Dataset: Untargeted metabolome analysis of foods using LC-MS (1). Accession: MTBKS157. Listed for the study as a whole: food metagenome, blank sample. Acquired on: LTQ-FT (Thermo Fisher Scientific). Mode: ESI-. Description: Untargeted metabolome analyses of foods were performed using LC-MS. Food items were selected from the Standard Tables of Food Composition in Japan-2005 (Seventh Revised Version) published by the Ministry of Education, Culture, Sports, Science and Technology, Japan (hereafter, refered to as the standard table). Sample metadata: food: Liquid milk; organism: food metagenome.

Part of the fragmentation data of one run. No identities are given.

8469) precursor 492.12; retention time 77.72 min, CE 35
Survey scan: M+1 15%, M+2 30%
{"data": [[446.3084, 62], [454.2616, 511], [455.2999, 204], [456.2711, 999], [457.1622, 64]]}

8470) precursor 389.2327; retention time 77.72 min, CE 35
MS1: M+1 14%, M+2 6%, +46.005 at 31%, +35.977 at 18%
{"data": [[115.0830, 124], [143.0417, 75], [144.9543, 55], [157.1855, 131], [159.0590, 44], [170.8588, 192], [172.9124, 160], [191.1208, 130], [201.0252, 89], [205.2473, 96], [215.1473, 41], [219.1772, 328], [227.2291, 179], [229.2515, 109], [233.0795, 466], [243.2193, 75], [247.2112, 168], [259.2758, 122], [261.0831, 256], [273.2354, 67], [275.2767, 391], [287.3157, 102], [289.3120, 431], [303.3241, 286], [331.1312, 56], [343.0708, 425], [344.9476, 170], [345.8869, 95], [353.1371, 174], [371.2567, 999], [372.2833, 200], [373.4459, 90]]}

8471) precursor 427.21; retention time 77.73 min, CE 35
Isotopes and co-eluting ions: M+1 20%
{"data": [[153.0005, 186], [199.1611, 999], [227.0748, 174], [335.2993, 175], [342.9481, 118], [381.2982, 67], [383.2994, 58], [391.0648, 55], [409.3870, 133]]}

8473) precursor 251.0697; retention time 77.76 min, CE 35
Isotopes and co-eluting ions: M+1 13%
{"data": [[83.0540, 65], [112.0156, 46], [138.1201, 99], [148.9866, 74], [160.9045, 102], [177.0472, 77], [178.8567, 65], [191.2377, 57], [193.2135, 173], [194.1009, 50], [195.2243, 156], [195.9534, 50], [202.9032, 55], [207.2342, 831], [208.1066, 376], [209.2219, 639], [214.9101, 999], [223.1895, 502], [234.8451, 50]]}

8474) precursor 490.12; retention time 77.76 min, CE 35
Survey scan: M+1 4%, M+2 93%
{"data": [[454.2990, 999]]}

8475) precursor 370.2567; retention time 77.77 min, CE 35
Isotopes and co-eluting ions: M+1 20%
{"data": [[159.0163, 44], [184.9469, 73], [200.8598, 100], [202.1724, 48], [233.2106, 77], [238.0120, 93], [242.9160, 84], [250.0511, 74], [256.8996, 73], [290.3070, 52], [298.3309, 58], [301.0297, 96], [301.8972, 52], [306.1989, 47], [313.0328, 80], [317.1174, 164], [320.2764, 47], [324.0159, 999], [324.9226, 125], [325.9995, 420], [327.3047, 201], [328.9123, 183], [334.1136, 285], [335.1440, 195], [338.2403, 62], [344.7554, 84], [351.2890, 55], [352.2919, 612], [353.0431, 515]]}

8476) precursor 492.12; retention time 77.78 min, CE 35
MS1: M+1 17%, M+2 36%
{"data": [[445.3253, 97], [454.1917, 530], [455.2491, 157], [456.2228, 999]]}

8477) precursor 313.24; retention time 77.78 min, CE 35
{"data": [[129.9830, 41], [183.1628, 217], [185.1724, 223], [197.2157, 59], [199.0346, 56], [215.1966, 256], [233.1563, 46], [251.2985, 114], [253.2580, 76], [267.1004, 44], [269.2003, 129], [277.1675, 437], [293.2886, 224], [295.2670, 999]]}

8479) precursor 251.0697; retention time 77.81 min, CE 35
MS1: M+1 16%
{"data": [[124.1415, 17], [125.0123, 10], [143.0773, 9], [168.2034, 34], [171.0735, 15], [179.1646, 49], [182.8860, 67], [193.1897, 71], [195.2408, 18], [204.1803, 29], [205.1426, 20], [207.0726, 187], [208.0501, 127], [209.1681, 180], [210.2196, 8], [213.0330, 22], [214.9054, 156], [216.1595, 12], [221.9745, 20], [223.1316, 116], [223.9077, 8], [232.1737, 8], [233.2288, 90], [251.0701, 999]]}

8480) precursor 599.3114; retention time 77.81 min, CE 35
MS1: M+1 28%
{"data": [[241.0622, 180], [283.2200, 239], [419.3613, 535], [437.3384, 183], [479.2360, 108], [554.2985, 70], [581.4630, 999]]}

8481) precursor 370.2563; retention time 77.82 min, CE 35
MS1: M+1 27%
{"data": [[208.9982, 85], [216.1013, 60], [233.2852, 41], [236.0293, 45], [297.6960, 72], [302.3377, 43], [323.1059, 173], [324.1613, 999], [326.2183, 556], [326.9771, 47], [334.0840, 227], [334.9527, 55], [351.3191, 62], [352.3100, 378], [355.4264, 44]]}

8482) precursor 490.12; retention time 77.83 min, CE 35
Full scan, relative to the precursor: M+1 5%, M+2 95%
{"data": [[452.3793, 44], [454.2256, 999]]}

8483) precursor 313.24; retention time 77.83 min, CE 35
{"data": [[183.1471, 214], [185.0614, 238], [215.0963, 153], [227.0834, 49], [251.3168, 165], [267.1802, 41], [269.1543, 87], [277.3185, 269], [293.3263, 43], [295.2563, 999], [296.3281, 68]]}

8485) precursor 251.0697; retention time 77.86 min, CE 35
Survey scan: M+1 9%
{"data": [[100.8974, 11], [106.9683, 19], [111.0025, 14], [112.0572, 14], [131.1240, 34], [153.1193, 35], [161.0416, 30], [166.9682, 13], [176.9410, 20], [178.9530, 36], [181.0021, 31], [182.9051, 16], [184.0675, 18], [192.0356, 18], [195.1517, 22], [197.2306, 14], [202.9538, 13], [205.1118, 17], [207.0569, 162], [208.1400, 33], [209.2115, 159], [214.9220, 248], [222.0508, 145], [223.0458, 114], [233.0607, 140], [235.2277, 15], [251.0721, 999]]}

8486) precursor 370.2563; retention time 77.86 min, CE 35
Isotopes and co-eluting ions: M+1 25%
{"data": [[130.9052, 53], [169.8890, 47], [171.1366, 147], [201.7984, 63], [225.2187, 53], [233.2688, 92], [260.9626, 58], [269.1745, 94], [280.0696, 63], [286.0771, 96], [295.1130, 44], [298.3224, 187], [308.2061, 112], [313.9596, 155], [324.0890, 642], [325.0475, 88], [326.2767, 292], [333.1384, 105], [334.2174, 201], [335.2581, 47], [340.0908, 61], [346.3513, 48], [349.9980, 72], [352.2619, 999], [353.4084, 154], [366.3143, 119]]}

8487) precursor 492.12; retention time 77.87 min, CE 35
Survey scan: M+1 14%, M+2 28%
{"data": [[445.3185, 77], [454.2111, 604], [455.2851, 229], [456.2031, 999], [457.4007, 54]]}

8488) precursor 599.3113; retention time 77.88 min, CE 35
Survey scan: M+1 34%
{"data": [[208.0557, 62], [241.1153, 228], [401.1412, 65], [419.3497, 919], [437.3496, 205], [479.3979, 147], [526.2728, 45], [563.6433, 50], [581.4627, 999]]}

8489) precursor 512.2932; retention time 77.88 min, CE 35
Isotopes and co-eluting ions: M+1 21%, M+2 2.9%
{"data": [[391.1096, 43], [453.3451, 999], [468.3495, 90], [469.3077, 59], [477.1946, 104], [478.2745, 265], [495.4067, 61]]}

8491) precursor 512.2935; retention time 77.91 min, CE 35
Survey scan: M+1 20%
{"data": [[452.3326, 94], [453.3289, 999], [467.2012, 126], [469.2429, 88], [478.2341, 123]]}

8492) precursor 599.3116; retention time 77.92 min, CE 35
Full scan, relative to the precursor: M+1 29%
{"data": [[241.0132, 438], [283.2940, 420], [419.3253, 450], [437.3786, 160], [479.2733, 168], [541.4979, 46], [581.4410, 999], [582.3375, 48]]}

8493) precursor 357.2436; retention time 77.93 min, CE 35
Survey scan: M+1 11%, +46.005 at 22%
{"data": [[277.2961, 75], [323.3517, 103], [339.2950, 999], [341.3930, 207]]}

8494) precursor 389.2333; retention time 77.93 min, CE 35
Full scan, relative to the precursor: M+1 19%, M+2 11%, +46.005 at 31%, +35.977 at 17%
{"data": [[115.1086, 69], [128.9617, 104], [158.9294, 67], [171.1547, 146], [191.0189, 115], [199.0313, 43], [215.0933, 57], [219.1363, 191], [233.1982, 224], [245.0949, 50], [247.1298, 192], [259.0208, 115], [261.1010, 657], [275.2561, 393], [287.2131, 80], [289.2631, 546], [301.3466, 143], [303.3717, 245], [305.1087, 41], [313.1417, 148], [327.6677, 53], [341.3993, 50], [342.9117, 177], [343.9911, 59], [345.2244, 126], [352.0025, 49], [353.1754, 330], [353.9117, 94], [356.9318, 43], [371.2958, 999], [373.2696, 101]]}

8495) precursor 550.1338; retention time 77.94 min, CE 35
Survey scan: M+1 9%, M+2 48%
{"data": [[201.8557, 114], [219.9014, 760], [281.7097, 51], [364.2201, 55], [454.2952, 999], [477.9761, 159], [497.5009, 60], [514.2086, 537]]}

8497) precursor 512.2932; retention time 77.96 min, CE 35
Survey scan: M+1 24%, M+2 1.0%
{"data": [[183.0571, 40], [452.3249, 155], [453.3751, 999], [477.3120, 117], [478.2418, 241], [495.3687, 149], [496.3896, 53]]}

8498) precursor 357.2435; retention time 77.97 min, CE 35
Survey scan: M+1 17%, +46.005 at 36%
{"data": [[215.1999, 51], [229.2423, 42], [277.3170, 44], [323.1987, 75], [339.2300, 999], [341.1831, 256]]}

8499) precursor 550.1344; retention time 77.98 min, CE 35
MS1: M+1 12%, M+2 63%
{"data": [[201.8196, 148], [219.8343, 378], [244.0419, 55], [251.0180, 78], [454.2567, 999], [460.1810, 47], [476.1762, 43], [490.1395, 63], [511.9576, 46], [514.1780, 537], [528.2918, 83]]}

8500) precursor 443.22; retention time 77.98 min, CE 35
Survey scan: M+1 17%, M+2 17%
{"data": [[179.2113, 57], [204.1544, 55], [222.8620, 75], [237.1884, 92], [257.1110, 42], [272.8552, 43], [295.2979, 54], [297.2234, 91], [335.2371, 61], [337.0228, 48], [351.6993, 79], [353.4199, 312], [363.6880, 74], [367.2279, 55], [375.2330, 59], [387.3024, 62], [397.0820, 280], [398.4222, 100], [399.1913, 96], [401.1855, 104], [406.1634, 474], [407.2682, 591], [408.2345, 999], [414.1798, 49], [415.7021, 55], [424.9345, 327]]}

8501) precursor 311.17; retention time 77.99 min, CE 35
{"data": [[169.1171, 42], [182.9121, 999], [183.9061, 145], [197.1422, 125], [198.0292, 40], [211.1254, 54], [224.9297, 69], [239.2159, 115], [249.1964, 207], [267.3051, 211], [283.1348, 55], [293.1920, 890]]}

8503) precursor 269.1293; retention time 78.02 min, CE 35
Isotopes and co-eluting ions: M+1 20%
{"data": [[93.1207, 45], [129.0553, 85], [185.0774, 62], [206.2223, 58], [225.1709, 620], [227.1326, 41], [233.0564, 165], [239.1808, 73], [241.2474, 252], [251.2112, 999]]}

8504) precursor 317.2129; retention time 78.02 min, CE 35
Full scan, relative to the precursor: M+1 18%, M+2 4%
{"data": [[299.2540, 999]]}

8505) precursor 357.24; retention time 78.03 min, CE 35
{"data": [[313.3226, 62], [338.6651, 43], [339.2770, 999], [341.3113, 138]]}

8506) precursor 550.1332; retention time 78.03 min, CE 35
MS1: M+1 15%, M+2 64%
{"data": [[201.9614, 200], [219.9314, 684], [352.0120, 44], [419.1755, 103], [454.3175, 999], [456.2094, 69], [506.1991, 83], [506.8259, 45], [512.2029, 70], [513.3984, 328], [514.2505, 740], [528.3316, 57], [531.3438, 40], [532.2491, 73]]}

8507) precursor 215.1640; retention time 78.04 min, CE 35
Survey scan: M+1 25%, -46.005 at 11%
{"data": [[112.8884, 57], [135.0617, 61], [153.0530, 340], [154.9996, 137], [167.0549, 51], [169.0076, 393], [171.0260, 240], [184.8692, 81], [197.0476, 999], [199.0791, 61]]}

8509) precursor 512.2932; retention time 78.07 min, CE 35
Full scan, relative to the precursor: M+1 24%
{"data": [[452.3835, 999]]}

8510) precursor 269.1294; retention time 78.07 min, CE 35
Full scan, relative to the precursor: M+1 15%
{"data": [[153.0230, 74], [169.1385, 65], [179.0720, 52], [184.1335, 107], [207.2048, 310], [210.2133, 48], [223.1063, 78], [225.1450, 771], [226.2592, 66], [241.2135, 174], [251.2851, 999], [254.3127, 65]]}

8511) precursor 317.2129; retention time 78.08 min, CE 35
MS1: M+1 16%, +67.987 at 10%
{"data": [[299.2180, 999]]}

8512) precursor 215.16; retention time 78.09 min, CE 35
{"data": [[84.9747, 98], [87.1025, 114], [93.0120, 184], [110.9084, 118], [130.1455, 41], [138.8305, 58], [143.1540, 44], [147.0063, 50], [152.9008, 209], [161.0196, 208], [171.1499, 414], [178.9702, 160], [185.1097, 53], [195.1356, 53], [197.0773, 999], [199.1615, 72]]}

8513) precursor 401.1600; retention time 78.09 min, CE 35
{"data": [[321.2557, 999]]}

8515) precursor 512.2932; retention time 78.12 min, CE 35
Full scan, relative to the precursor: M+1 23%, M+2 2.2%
{"data": [[452.2939, 999]]}

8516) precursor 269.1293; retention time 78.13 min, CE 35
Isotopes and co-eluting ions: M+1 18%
{"data": [[113.0417, 59], [114.8646, 45], [153.0687, 54], [207.1312, 239], [211.1173, 45], [223.1965, 40], [225.2621, 433], [226.9284, 42], [233.0366, 44], [239.1111, 66], [241.0810, 55], [251.2378, 999], [253.1782, 63]]}
